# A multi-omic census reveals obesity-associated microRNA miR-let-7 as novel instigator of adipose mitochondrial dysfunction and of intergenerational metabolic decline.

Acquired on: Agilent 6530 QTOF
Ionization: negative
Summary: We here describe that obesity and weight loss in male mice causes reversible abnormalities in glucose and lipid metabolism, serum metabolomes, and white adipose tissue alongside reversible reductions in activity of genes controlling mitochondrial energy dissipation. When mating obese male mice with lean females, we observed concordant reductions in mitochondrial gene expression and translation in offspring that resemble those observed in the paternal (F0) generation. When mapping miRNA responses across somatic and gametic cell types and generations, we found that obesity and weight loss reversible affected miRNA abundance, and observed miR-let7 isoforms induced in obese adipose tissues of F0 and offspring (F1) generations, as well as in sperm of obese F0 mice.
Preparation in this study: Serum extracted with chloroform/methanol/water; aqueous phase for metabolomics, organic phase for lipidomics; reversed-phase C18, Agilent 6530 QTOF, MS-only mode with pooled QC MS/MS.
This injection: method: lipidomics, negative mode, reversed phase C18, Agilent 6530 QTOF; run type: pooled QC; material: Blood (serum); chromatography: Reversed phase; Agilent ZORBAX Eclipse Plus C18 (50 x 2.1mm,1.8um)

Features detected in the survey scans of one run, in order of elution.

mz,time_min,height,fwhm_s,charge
438.968,9.14,1.4e3,48,-
522.999,9.14,1.5e3,17,-
390.010,9.14,1.5e3,3,-
605.007,9.14,1.2e3,4,-
526.987,9.15,1.6e3,40,-
297.082,9.15,1.5e3,65,-
430.156,9.15,1.3e3,72,1
234.975,9.15,1.3e3,26,-
269.248,9.15,1.2e3,4,-
489.284,9.15,1.2e3,13,-
227.201,9.15,1.2e3,18,-
197.962,9.16,1.6e3,79,-
155.028,9.17,1.5e3,17,-
499.031,9.17,1.3e3,11,-
202.031,9.18,1.3e3,9,-
684.978,9.19,1.3e3,14,-
367.002,9.19,1.2e3,5,-
465.013,9.19,1.3e3,76,-
487.303,9.19,1.2e3,43,-
101.003,9.20,2.4e3,14,-
504.999,9.20,1.7e3,84,-
195.086,9.20,1.5e3,4,-
299.142,9.20,1.3e3,4,-
642.994,9.20,1.2e3,80,-
752.711,9.21,2.5e3,8,1
397.225,9.22,1.3e3,70,-
447.030,9.23,2.1e3,20,-
219.005,9.23,1.8e3,53,-
159.108,9.23,1.2e3,4,-
955.023,9.23,1.1e3,17,-
203.028,9.23,1.8e3,13,-
605.000,9.24,1.3e3,9,-
520.966,9.24,1.2e3,13,-
758.675,9.26,1.3e3,8,1
720.685,9.26,1.3e3,9,1
782.722,9.27,2.8e3,9,1
305.214,9.27,2.6e3,28,-
302.998,9.27,1.3e3,34,-
722.699,9.28,2.4e3,10,1
808.737,9.28,1.7e3,9,-
504.129,9.28,1.1e3,12,-
288.013,9.28,1.5e3,5,-
389.026,9.29,1.4e3,38,-
309.173,9.30,2.1e3,22,-
836.698,9.30,1.4e3,9,1
785.697,9.30,1.1e3,11,1
155.001,9.31,2.7e3,14,-
581.029,9.31,1.1e3,5,-
269.244,9.31,1.1e3,10,-
288.017,9.32,1.8e3,8,-
203.026,9.32,1.6e3,12,-
195.080,9.32,1.4e3,5,-
731.011,9.33,1.2e3,69,-
365.030,9.33,2.0e3,37,-
217.122,9.34,2.6e3,6,-
587.002,9.34,1.8e3,97,-
301.008,9.34,1.4e3,30,-
337.229,9.35,1.3e3,14,-
400.145,9.36,2.6e3,255,-
225.995,9.36,1.2e3,6,-
309.173,9.37,2.2e3,18,-
489.283,9.37,1.5e3,18,-
396.983,9.37,1.1e3,12,-
421.153,9.38,1.5e3,2,-
311.169,9.38,1.2e3,9,-
417.034,9.39,1.7e3,55,-
225.019,9.40,2.1e3,7,-
212.097,9.40,1.2e3,6,-
274.962,9.40,1.1e3,4,-
253.032,9.41,1.9e3,13,-
159.076,9.42,1.9e3,7,-
356.965,9.42,1.2e3,68,-
282.975,9.42,1.2e3,20,-
447.028,9.43,1.7e3,8,-
454.117,9.43,1.6e3,75,-
523.005,9.43,1.4e3,24,-
225.997,9.43,1.1e3,12,-
675.019,9.43,1.2e3,26,-
202.032,9.44,1.6e3,16,-
745.002,9.44,1.2e3,25,-
182.989,9.45,1.2e3,35,-
100.999,9.46,2.1e3,5,-
520.965,9.47,1.5e3,11,-
101.018,9.47,1.5e3,4,-
401.134,9.48,1.2e3,36,-
309.177,9.49,1.6e3,4,-
499.036,9.49,1.5e3,11,-
337.229,9.49,1.4e3,7,-
240.976,9.49,1.4e3,7,-
160.059,9.49,1.3e3,27,-
389.024,9.49,1.1e3,8,-
766.727,9.50,2.8e3,7,1
146.970,9.50,1.5e3,31,-
367.003,9.50,1.5e3,6,-
299.147,9.50,1.5e3,4,-
307.027,9.50,1.4e3,26,-
319.229,9.50,1.1e3,37,-
155.004,9.51,3.3e3,13,-
772.997,9.51,1.1e3,51,-
796.736,9.53,1.4e3,10,1
423.130,9.53,1.4e3,14,-
138.020,9.53,1.4e3,63,-
736.713,9.53,1.3e3,8,1
276.992,9.54,2.9e3,287,-
225.018,9.54,1.6e3,14,-
340.124,9.54,1.5e3,28,-
195.080,9.54,1.5e3,12,-
375.177,9.54,1.5e3,52,-
752.710,9.54,1.4e3,10,1
383.172,9.54,1.3e3,51,-
520.969,9.55,1.4e3,7,-
299.143,9.57,1.5e3,5,-
297.085,9.57,1.4e3,4,-
687.001,9.57,1.3e3,32,-
374.993,9.57,3.2e3,293,-
440.998,9.58,1.8e3,74,-
253.034,9.58,1.8e3,8,-
806.989,9.58,1.2e3,4,-
744.998,9.58,1.1e3,4,-
217.122,9.59,2.5e3,2,-
358.997,9.60,2.2e3,25,-
366.997,9.60,1.6e3,6,-
302.998,9.60,1.3e3,4,-
113.071,9.61,2.4e3,25,-
1647.994,9.61,1.2e3,7,1
337.234,9.62,1.4e3,6,-
301.009,9.62,1.2e3,13,-
520.960,9.62,1.2e3,2,-
764.711,9.62,1.1e3,10,-
777.007,9.63,1.4e3,87,-
489.280,9.64,1.3e3,9,-
179.057,9.65,1.7e3,45,-
159.109,9.65,1.1e3,4,-
529.016,9.65,1.1e3,3,-
159.077,9.67,1.9e3,4,-
421.155,9.67,1.7e3,17,-
240.096,9.67,1.6e3,46,-
181.070,9.67,1.5e3,16,-
523.005,9.67,1.4e3,5,-
724.998,9.67,1.2e3,36,-
219.005,9.68,1.6e3,23,-
234.975,9.68,1.3e3,14,-
100.999,9.69,2.3e3,10,-
307.026,9.69,1.8e3,14,-
198.975,9.69,1.4e3,41,-
303.003,9.69,1.1e3,15,-
155.001,9.70,2.8e3,8,-
217.121,9.70,2.7e3,6,-
195.080,9.70,1.2e3,4,-
337.229,9.71,1.4e3,52,-
225.995,9.71,1.2e3,8,-
675.017,9.72,1.1e3,5,-
447.028,9.72,1.9e3,15,-
238.998,9.72,1.4e3,15,-
422.130,9.73,3.1e3,105,-
423.131,9.73,1.5e3,12,-
396.984,9.73,1.4e3,15,-
269.086,9.75,2.1e3,5,-
353.204,9.75,1.6e3,14,-
767.728,9.76,1.2e3,9,-
282.973,9.76,1.2e3,13,-
381.223,9.76,1.1e3,8,-
449.001,9.77,2.3e3,61,-
810.752,9.77,2.2e3,8,1
277.183,9.77,2.0e3,91,-
1037.001,9.77,1.1e3,48,-
766.727,9.78,2.1e3,11,-
750.733,9.78,1.9e3,7,1
499.036,9.78,1.3e3,7,-
489.281,9.78,1.2e3,5,-
403.119,9.79,1.3e3,16,-
663.012,9.79,1.1e3,4,-
155.005,9.80,2.6e3,5,-
409.308,9.81,1.7e3,6,1
128.033,9.81,1.1e3,30,-
384.933,9.81,1.1e3,5,-
217.121,9.82,2.6e3,3,-
745.005,9.82,1.6e3,14,-
301.009,9.82,1.5e3,5,-
233.031,9.82,1.4e3,18,-
1079.979,9.82,1.2e3,56,-
471.025,9.82,1.2e3,6,-
102.933,9.82,1.1e3,10,-
307.997,9.82,1.1e3,8,-
101.002,9.83,2.2e3,13,-
358.997,9.84,2.5e3,18,-
375.178,9.84,1.2e3,15,-
274.961,9.85,1.4e3,9,-
288.016,9.86,1.8e3,5,-
389.289,9.86,1.6e3,16,-
274.964,9.86,1.3e3,12,-
181.069,9.86,1.3e3,10,-
487.307,9.86,1.1e3,7,-
198.975,9.86,1.4e3,11,-
649.010,9.87,1.8e3,94,-
203.027,9.87,1.7e3,22,-
197.962,9.87,1.5e3,47,-
397.226,9.87,1.2e3,27,-
142.117,9.88,1.2e3,3,-
134.046,9.88,1.1e3,16,-
447.027,9.89,2.1e3,22,-
219.006,9.89,1.8e3,34,-
240.978,9.89,1.7e3,25,-
421.162,9.89,1.4e3,4,-
311.168,9.89,1.2e3,35,-
203.029,9.90,1.7e3,11,-
390.003,9.90,1.4e3,50,-
195.081,9.90,1.2e3,12,-
383.175,9.91,1.2e3,10,-
277.180,9.91,1.6e3,3,-
297.086,9.91,1.3e3,5,-
159.076,9.92,2.0e3,10,-
155.026,9.92,1.6e3,4,-
101.017,9.92,1.5e3,3,-
202.033,9.92,1.3e3,6,-
826.998,9.92,1.1e3,23,-
422.130,9.93,3.3e3,188,-
146.971,9.93,1.3e3,26,-
499.034,9.94,1.4e3,15,-
365.030,9.95,2.2e3,39,-
520.962,9.95,1.6e3,3,-
181.070,9.95,1.4e3,7,-
160.059,9.95,1.1e3,9,-
269.242,9.96,1.1e3,10,-
203.027,9.96,1.6e3,5,-
155.002,9.97,2.9e3,20,-
687.003,9.97,1.4e3,22,-
353.203,9.98,1.5e3,2,-
352.212,9.98,1.2e3,34,-
150.999,9.99,1.6e3,110,-
389.288,9.99,1.5e3,5,-
422.994,9.99,1.2e3,30,-
478.989,10.00,1.6e3,78,-
780.740,10.00,1.2e3,11,-
367.008,10.01,1.2e3,11,-
529.033,10.01,1.1e3,4,-
745.012,10.01,1.1e3,6,-
440.999,10.01,1.8e3,34,-
471.026,10.01,1.1e3,9,-
375.178,10.01,1.1e3,6,-
155.000,10.02,2.6e3,4,-
297.083,10.02,1.7e3,34,-
401.137,10.02,1.3e3,16,-
303.003,10.03,1.3e3,17,-
469.207,10.03,1.2e3,10,-
225.020,10.04,1.9e3,2,-
824.767,10.04,1.2e3,8,1
307.028,10.05,1.6e3,20,-
219.008,10.05,1.3e3,5,-
139.005,10.05,1.2e3,11,-
159.109,10.05,1.2e3,5,-
182.987,10.05,1.2e3,17,-
602.975,10.05,1.7e3,94,-
240.096,10.05,1.6e3,15,-
520.959,10.05,1.6e3,5,-
744.999,10.05,1.2e3,4,-
792.861,10.05,1.1e3,25,-
684.979,10.06,1.4e3,68,-
233.033,10.06,1.2e3,10,-
1020.890,10.06,1.1e3,7,-
605.004,10.07,1.5e3,45,-
277.184,10.08,2.3e3,24,-
253.031,10.08,2.1e3,44,-
531.002,10.08,2.0e3,88,-
101.018,10.08,1.7e3,5,-
225.997,10.08,1.2e3,5,-
663.018,10.08,1.1e3,6,-
225.017,10.09,1.7e3,6,-
833.010,10.09,1.5e3,80,-
422.998,10.09,1.2e3,6,-
403.004,10.10,2.7e3,95,-
113.071,10.10,2.4e3,2,-
389.027,10.10,1.7e3,33,-
198.976,10.10,1.6e3,28,-
423.130,10.10,1.5e3,11,-
234.976,10.10,1.2e3,16,-
288.015,10.10,1.9e3,5,-
203.027,10.10,1.6e3,2,-
687.008,10.10,1.2e3,4,-
663.004,10.10,1.1e3,4,-
319.229,10.10,1.1e3,23,-
305.217,10.11,2.9e3,5,-
101.004,10.11,2.4e3,3,-
471.033,10.11,1.4e3,2,-
325.183,10.11,1.2e3,59,-
101.000,10.15,2.2e3,24,-
240.976,10.15,1.3e3,3,-
274.965,10.15,1.2e3,6,-
580.394,10.15,1.2e3,46,-
239.001,10.15,1.2e3,4,-
240.095,10.16,1.5e3,4,-
155.027,10.17,1.8e3,9,-
299.148,10.17,1.4e3,4,-
389.290,10.18,1.7e3,138,-
203.026,10.18,1.5e3,4,-
423.136,10.18,1.4e3,4,-
142.116,10.18,1.3e3,7,-
792.854,10.18,1.1e3,4,-
499.168,10.18,1.1e3,12,-
487.304,10.19,1.5e3,67,-
130.945,10.19,1.4e3,66,-
375.177,10.19,1.4e3,12,-
422.994,10.19,1.1e3,3,-
364.976,10.20,1.7e3,69,-
465.015,10.20,1.2e3,19,-
202.032,10.20,1.4e3,18,-
155.005,10.21,3.0e3,7,-
353.201,10.21,1.4e3,3,-
240.979,10.21,1.4e3,5,-
383.012,10.21,1.3e3,18,-
390.004,10.22,1.3e3,17,-
469.200,10.22,1.3e3,5,-
113.071,10.23,2.5e3,7,-
471.027,10.23,1.3e3,26,-
663.017,10.23,1.2e3,6,-
138.020,10.23,1.2e3,23,-
305.216,10.24,2.9e3,4,-
602.977,10.24,1.5e3,7,-
757.030,10.24,1.1e3,9,-
192.958,10.24,1.1e3,18,-
319.230,10.24,1.1e3,18,-
794.759,10.25,1.7e3,8,1
146.971,10.25,1.4e3,6,-
489.285,10.25,1.3e3,29,-
367.001,10.25,1.2e3,4,-
838.782,10.25,1.1e3,9,1
297.083,10.25,1.7e3,10,-
225.015,10.25,1.6e3,6,-
356.963,10.25,1.4e3,6,-
311.168,10.25,1.3e3,17,-
675.022,10.26,1.4e3,30,-
396.983,10.26,1.3e3,8,-
792.032,10.26,1.2e3,10,-
465.011,10.26,1.2e3,6,-
234.974,10.26,1.1e3,7,-
269.245,10.26,1.1e3,6,-
523.002,10.27,1.7e3,42,-
159.109,10.28,1.2e3,8,-
892.828,10.29,1.6e3,6,-
483.140,10.29,1.1e3,17,-
307.026,10.30,1.7e3,15,-
447.029,10.30,2.2e3,7,1
365.029,10.31,2.2e3,13,-
403.120,10.31,1.3e3,22,-
529.014,10.31,1.3e3,8,-
511.349,10.32,1.9e3,84,-
101.018,10.32,1.5e3,7,-
472.006,10.32,1.3e3,21,-
203.098,10.32,1.1e3,4,-
449.002,10.33,2.2e3,63,-
421.162,10.33,1.4e3,7,-
593.019,10.33,1.3e3,95,-
382.132,10.33,1.2e3,7,-
417.035,10.34,2.4e3,109,-
179.057,10.34,1.8e3,16,-
181.064,10.35,1.2e3,6,-
447.023,10.36,2.1e3,5,-
687.004,10.36,1.5e3,66,-
725.002,10.36,1.5e3,5,-
581.026,10.36,1.4e3,49,-
146.971,10.36,1.3e3,14,-
745.012,10.36,1.3e3,16,-
465.014,10.37,1.3e3,8,-
469.199,10.37,1.3e3,6,-
134.046,10.37,1.2e3,22,-
367.006,10.37,1.2e3,21,-
225.019,10.38,1.7e3,6,-
195.081,10.38,1.2e3,5,-
447.030,10.39,2.6e3,10,-
159.076,10.40,2.2e3,5,-
219.005,10.40,1.5e3,18,-
553.027,10.40,1.3e3,32,-
240.980,10.41,1.6e3,22,-
198.974,10.41,1.3e3,2,-
274.962,10.41,1.2e3,16,-
520.967,10.42,1.8e3,21,-
403.115,10.43,1.5e3,5,-
373.198,10.43,1.1e3,28,-
613.005,10.44,2.3e3,244,-
240.098,10.44,1.6e3,16,-
422.995,10.44,1.3e3,19,-
469.205,10.44,1.2e3,4,-
217.122,10.44,2.5e3,2,-
253.030,10.44,1.9e3,3,-
906.849,10.44,1.2e3,4,-
732.992,10.44,1.1e3,82,-
155.028,10.45,2.0e3,5,-
353.201,10.45,1.3e3,6,-
138.020,10.45,1.2e3,15,-
808.774,10.45,1.2e3,6,-
297.082,10.46,1.9e3,31,-
375.178,10.46,1.4e3,15,-
421.157,10.47,1.9e3,35,-
160.059,10.47,1.2e3,33,-
225.023,10.48,1.8e3,5,-
301.007,10.48,1.6e3,38,-
389.024,10.48,1.5e3,3,-
827.001,10.48,1.3e3,19,-
142.117,10.49,1.2e3,4,-
382.134,10.49,1.1e3,10,-
